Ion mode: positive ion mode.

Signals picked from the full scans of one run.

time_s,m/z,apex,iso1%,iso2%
189,273.166,1.5e4,14,-
189,217.107,7.8e3,-,-
189,173.080,4.0e3,-,-
190,239.088,3.3e4,10,-
190,229.139,1.4e4,13,-
190,377.687,7.3e3,-,-
190,716.418,7.1e3,37,-
190,358.712,2.3e4,39,-
190,204.104,5.9e3,-,-
190,185.022,4.9e3,-,-
191,241.105,9.7e3,-,-
191,272.933,8.1e3,-,-
191,527.950,6.5e3,81,-
191,952.407,4.9e3,50,-
191,330.789,4.1e3,52,-
191,476.709,5.6e3,44,-
192,126.989,4.2e3,-,-
192,799.184,4.0e3,-,-
193,430.242,2.1e4,24,-
193,799.314,4.0e3,-,-
193,188.068,4.4e3,-,-
193,769.863,8.9e3,76,-
193,526.229,8.5e3,81,-
193,788.838,4.9e3,84,-
193,271.117,4.1e3,-,-
194,236.999,5.6e3,-,-
194,741.357,5.1e3,-,-
194,560.970,1.4e4,100,-
194,738.907,4.8e3,75,-
194,194.156,7.2e3,-,-
195,272.933,8.5e3,-,-
195,645.593,2.0e4,-,-
195,645.345,1.3e4,103,-
195,646.093,7.4e3,-,-
195,655.080,6.7e3,41,-
195,627.088,5.7e3,-,-
195,654.836,5.1e3,106,-
195,860.122,6.1e3,160,-
195,626.838,5.5e3,61,-
195,545.557,4.1e3,-,-
196,259.203,2.3e4,12,-
196,622.346,6.9e3,-,-
196,203.063,1.0e4,13,-
196,567.296,1.3e4,57,-
196,666.343,7.0e3,70,-
197,553.781,1.0e4,-,-
197,553.532,8.9e3,75,-
197,272.933,8.6e3,-,-
197,737.702,4.6e3,115,-
197,604.817,4.5e3,74,-
197,631.341,4.3e3,-,-
197,793.432,1.4e4,124,-
197,605.063,4.6e3,44,-
198,126.990,4.3e3,-,-
198,299.109,2.7e4,-,-
198,315.077,4.4e3,-,-
199,285.131,9.1e3,-,-
199,766.937,5.8e3,-,-
199,861.265,4.0e3,-,-
200,857.470,2.6e4,-,-
200,714.816,2.5e4,-,-
200,705.228,2.4e4,-,-
200,857.572,2.3e4,-,-
200,185.115,2.0e4,-,-
200,857.674,1.9e4,-,-
200,952.520,1.7e4,-,-
200,952.633,1.7e4,-,-
200,714.982,1.5e4,-,-
200,705.393,1.3e4,-,-
200,952.855,1.2e4,-,-
200,952.968,8.6e3,-,-
200,766.783,6.4e3,-,-
200,752.397,5.5e3,-,-
200,905.923,4.5e3,-,-
200,752.643,4.1e3,-,-
200,779.522,3.4e4,-,-
200,779.703,2.8e4,-,-
200,769.157,2.4e4,-,-
200,769.339,2.0e4,-,-
200,846.065,1.8e4,-,-
200,846.172,1.6e4,-,-
200,779.887,1.4e4,-,-
200,769.522,1.1e4,-,-
200,939.850,8.5e3,-,-
200,651.135,8.5e3,-,-
200,939.742,8.4e3,96,-
200,830.519,7.5e3,-,-
200,361.138,6.5e3,-,-
200,857.977,4.9e3,-,-
200,783.060,4.7e3,-,-
200,940.294,4.6e3,-,-
200,819.349,4.1e3,-,-
200,996.508,4.0e3,-,-
200,714.644,2.9e4,-,-
200,952.409,1.3e4,119,-
200,659.830,1.1e4,-,-
200,819.670,4.6e3,76,-
200,769.708,4.3e3,-,-
201,705.564,5.1e3,-,-
201,772.698,4.0e3,-,-
201,756.217,6.1e3,-,-
201,756.041,3.9e3,117,-
201,779.614,2.4e4,-,-
201,240.150,2.2e4,-,-
201,779.798,1.8e4,-,-
202,279.096,8.5e3,-,-
202,536.282,6.7e3,61,-
202,690.618,5.4e3,113,-
202,527.954,5.3e3,41,-
202,527.703,5.0e3,75,-
202,703.595,6.3e3,73,-
202,594.547,1.0e4,39,-
202,594.296,7.0e3,107,-
203,272.936,7.7e3,-,-
203,694.351,5.0e3,-,-
203,697.335,5.1e3,112,-
204,881.172,1.8e4,-,-
204,997.497,4.8e3,-,-
204,830.451,4.2e3,-,-
204,991.564,1.5e4,-,-
205,933.241,2.1e4,-,-
205,991.699,8.2e3,-,-
206,203.063,1.4e4,13,-
206,434.193,4.1e3,-,-
206,873.937,4.7e3,103,-
208,272.933,8.1e3,-,-
209,775.430,5.3e3,-,-
209,229.139,4.7e3,-,-
209,304.247,9.4e3,19,-
209,701.821,4.6e3,-,-
209,720.795,6.2e3,65,-
209,284.057,5.3e3,-,-
210,262.073,6.2e3,-,-
210,331.208,9.2e3,17,-
211,98.985,5.4e3,-,-
211,259.988,4.4e3,-,-
212,272.936,7.8e3,-,-
212,257.975,4.3e3,-,-
212,558.812,3.9e3,-,-
212,882.887,1.7e4,81,-
212,601.579,1.3e4,76,-
212,901.861,5.1e3,88,-
212,893.885,4.8e3,84,-
213,679.356,9.4e3,76,-
213,465.889,6.3e3,93,-
213,698.332,5.3e3,63,-
213,199.188,4.5e3,-,-
213,193.130,4.3e3,-,-
213,712.048,1.6e4,117,-
213,690.345,4.1e3,72,-
214,678.770,1.3e4,-,-
214,847.962,1.1e4,70,-
214,678.971,7.7e3,-,-
214,847.712,6.3e3,49,-
214,532.751,4.6e3,75,-
214,532.996,4.4e3,40,-
214,678.568,1.2e4,-,-
214,648.766,1.1e4,57,-
214,848.208,1.1e4,-,-
214,678.372,7.5e3,-,-
214,679.176,4.3e3,-,-
214,608.304,1.4e4,106,-
215,815.427,4.6e3,-,-
215,709.308,4.7e3,91,-
216,706.870,3.1e4,78,-
216,714.856,3.0e4,73,-
216,613.342,2.3e4,58,-
216,725.842,8.0e3,70,-
216,489.556,7.9e3,72,-
216,471.580,7.0e3,78,-
216,717.860,6.1e3,70,-
216,733.823,6.2e3,100,-
216,464.191,5.7e3,31,-
216,236.168,5.6e3,-,-
216,273.958,4.2e3,-,-
217,607.550,5.5e3,39,-
217,607.298,4.0e3,111,-
217,149.059,1.6e4,10,-
217,295.049,5.1e3,-,-
217,371.265,4.7e3,-,-
217,217.104,4.6e3,-,-
218,525.251,4.2e3,-,-
218,646.821,3.3e4,-,-
218,646.322,2.9e4,113,-
218,861.427,1.0e4,152,-
218,656.062,7.2e3,46,-
218,312.152,5.6e3,30,-
218,525.050,5.2e3,-,-
218,655.812,5.0e3,121,-
218,524.854,4.0e3,-,-
219,218.974,4.1e3,-,-
219,272.933,8.2e3,-,-
219,236.999,5.7e3,-,-
219,673.580,5.2e3,-,-
219,234.203,4.2e3,-,-
219,273.955,4.4e3,-,-
220,703.572,6.3e3,-,-
221,737.403,2.1e4,-,-
221,884.676,1.9e4,-,-
221,884.478,1.6e4,19,-
221,885.079,1.1e4,-,-
221,743.557,4.0e3,116,-
221,884.882,1.7e4,-,-
221,737.236,1.7e4,108,-
221,737.737,1.3e4,-,-
221,737.067,7.2e3,55,-
221,884.280,6.0e3,-,-
221,885.274,5.9e3,-,-
221,892.467,4.2e3,-,-
221,177.953,5.1e3,-,-
222,239.966,8.0e3,-,-
222,726.643,8.2e3,50,-
222,726.394,5.7e3,117,-
223,126.994,5.0e3,-,-
224,748.818,4.1e3,90,-
224,272.933,8.7e3,-,-
224,729.850,4.3e3,-,-
224,237.002,5.4e3,-,-
225,337.225,6.8e3,-,-
225,257.975,3.9e3,-,-
225,725.269,4.6e3,-,-
225,634.360,4.0e3,-,-
225,634.742,3.9e3,-,-
225,634.617,4.7e3,-,-
225,126.989,4.6e3,-,-
225,634.486,4.5e3,-,-
225,326.084,9.4e3,-,-
226,756.748,6.7e3,-,-
226,907.891,6.4e3,-,-
226,908.089,5.8e3,-,-
226,756.913,5.7e3,-,-
226,907.688,4.2e3,-,-
226,908.295,4.1e3,-,-
226,765.406,1.1e4,128,-
226,747.408,7.6e3,-,-
226,946.502,6.8e3,-,-
226,946.700,6.3e3,-,-
226,921.277,6.3e3,-,-
226,834.422,6.2e3,-,-
226,934.014,5.5e3,-,-
226,893.488,5.0e3,-,-
226,926.478,4.8e3,-,-
226,756.580,4.8e3,118,-
226,788.750,4.6e3,123,-
226,925.881,4.3e3,-,-
226,734.403,4.0e3,-,-
226,768.071,3.0e4,117,-
226,921.684,2.9e4,13,-
226,921.884,2.8e4,-,-
226,768.570,2.3e4,-,-
226,921.482,2.2e4,26,-
226,922.084,1.9e4,12,-
226,658.633,1.5e4,-,-
226,765.577,1.4e4,69,-
226,658.777,1.3e4,-,-
226,918.492,1.3e4,-,-
226,767.901,1.2e4,56,-
226,918.688,1.2e4,-,-
226,910.917,1.1e4,92,-
226,653.215,1.0e4,-,-
226,922.282,1.0e4,-,-
226,658.491,1.0e4,-,-
226,918.287,1.0e4,-,-
226,658.920,9.3e3,-,-
226,653.356,9.1e3,-,-
226,918.889,8.1e3,-,-
226,653.069,8.1e3,-,-
226,929.270,7.8e3,-,-
226,921.289,7.4e3,-,-
226,653.499,7.4e3,-,-
226,933.761,7.0e3,80,-
226,926.077,6.9e3,-,-
226,929.471,6.8e3,-,-
226,774.559,6.7e3,-,-
226,659.066,6.5e3,-,-
226,747.606,6.5e3,-,-
226,788.922,6.3e3,54,-
226,892.994,6.1e3,64,-
226,893.245,5.8e3,-,-
226,926.278,5.8e3,-,-
226,929.072,5.7e3,-,-
226,919.092,5.7e3,-,-
226,774.395,5.7e3,123,-
226,658.349,5.5e3,-,-
226,780.548,5.3e3,58,-
226,784.576,5.2e3,-,-
226,774.904,5.0e3,-,-
226,771.896,4.8e3,54,-
226,946.902,4.4e3,-,-
226,771.729,4.4e3,121,-
227,620.269,7.6e3,88,-
227,929.668,5.3e3,-,-
227,765.244,3.9e3,-,-
228,385.147,2.1e4,15,-
228,686.776,6.2e3,-,-
228,572.314,4.3e3,-,-
228,572.484,3.9e3,-,-
228,686.574,5.3e3,-,-
228,686.975,4.6e3,-,-
229,204.174,5.7e3,-,-
229,273.955,4.3e3,-,-
229,844.052,2.1e4,-,-
229,844.648,1.4e4,-,-
229,177.952,5.3e3,-,-
229,801.434,4.7e3,60,-
229,801.684,4.6e3,-,-
230,844.255,2.7e4,-,-
230,844.451,2.1e4,-,-
230,843.849,1.0e4,66,-
230,851.839,6.5e3,-,-
230,852.039,5.5e3,-,-
230,851.646,4.9e3,-,-
230,363.216,4.4e3,-,-
230,710.037,4.4e3,-,-
230,709.866,4.1e3,94,-
230,676.797,1.8e4,62,-
230,657.823,1.1e4,64,-
230,732.552,6.9e3,-,-
230,398.761,5.5e3,45,-
230,668.816,5.0e3,74,-
230,126.989,4.6e3,-,-
230,315.176,4.0e3,-,-
230,90.526,4.0e3,-,-
231,758.567,1.4e4,45,-
232,686.769,5.1e3,-,-
232,866.866,4.2e3,-,-
232,231.907,6.2e3,-,-
233,279.092,8.8e3,-,-
234,784.580,7.1e3,-,-
234,724.644,5.8e3,-,-
234,965.517,4.6e3,-,-
234,724.392,6.7e3,55,-
234,478.327,4.0e3,-,-
235,399.769,8.1e3,-,-
236,655.353,7.5e3,-,-
236,818.941,6.8e3,65,-
236,655.756,5.2e3,-,-
236,655.153,4.8e3,-,-
236,655.554,7.6e3,-,-
236,787.601,6.0e3,-,-
236,819.194,5.6e3,-,-
236,298.042,4.3e3,-,-
236,412.776,4.4e3,-,-
236,701.397,6.5e3,128,-
236,561.521,5.8e3,-,-
237,782.564,1.1e4,-,-
237,701.648,9.5e3,-,-
237,785.586,4.9e3,-,-
237,561.722,4.7e3,-,-
237,760.582,2.3e4,-,-
238,783.568,4.8e3,-,-
239,808.578,5.0e3,45,-
239,742.411,4.0e3,-,-
240,759.564,4.0e3,-,-
240,412.774,4.8e3,-,-
240,786.596,1.2e4,-,-
240,239.966,7.4e3,-,-
241,810.595,4.0e3,-,-
241,231.907,8.0e3,-,-
241,273.955,7.8e3,-,-
241,272.933,8.3e3,-,-
241,887.769,5.3e3,-,-
242,887.912,5.4e3,-,-
242,888.059,4.9e3,-,-
242,568.754,4.1e3,-,-
243,255.942,1.1e4,-,-
243,577.559,5.1e3,-,-
243,586.366,6.4e3,-,-
243,236.999,5.9e3,-,-
243,586.163,4.6e3,-,-
243,585.370,6.5e3,-,-
243,595.364,5.9e3,-,-
243,595.169,9.0e3,-,-
243,594.974,7.0e3,-,-
243,594.177,6.8e3,-,-
243,594.376,5.5e3,-,-
243,596.164,5.2e3,-,-
243,593.976,4.4e3,-,-
243,595.962,4.1e3,-,-
244,603.972,9.5e3,-,-
244,602.985,8.4e3,-,-
244,604.175,7.4e3,-,-
244,604.769,5.4e3,-,-
244,602.783,5.1e3,-,-
244,749.218,5.1e3,53,-
244,604.373,4.4e3,-,-
244,605.168,4.3e3,-,-
244,611.791,8.4e3,-,-
244,603.772,6.9e3,-,-
244,604.966,6.5e3,-,-
244,612.778,1.1e4,60,-
244,611.992,6.7e3,-,-
244,611.589,5.7e3,-,-
244,760.221,5.6e3,-,-
244,613.575,4.6e3,-,-
244,613.971,4.5e3,-,-
244,613.179,4.4e3,-,-
245,621.584,1.1e4,-,-
245,462.268,9.8e3,34,-
245,620.590,9.7e3,-,-
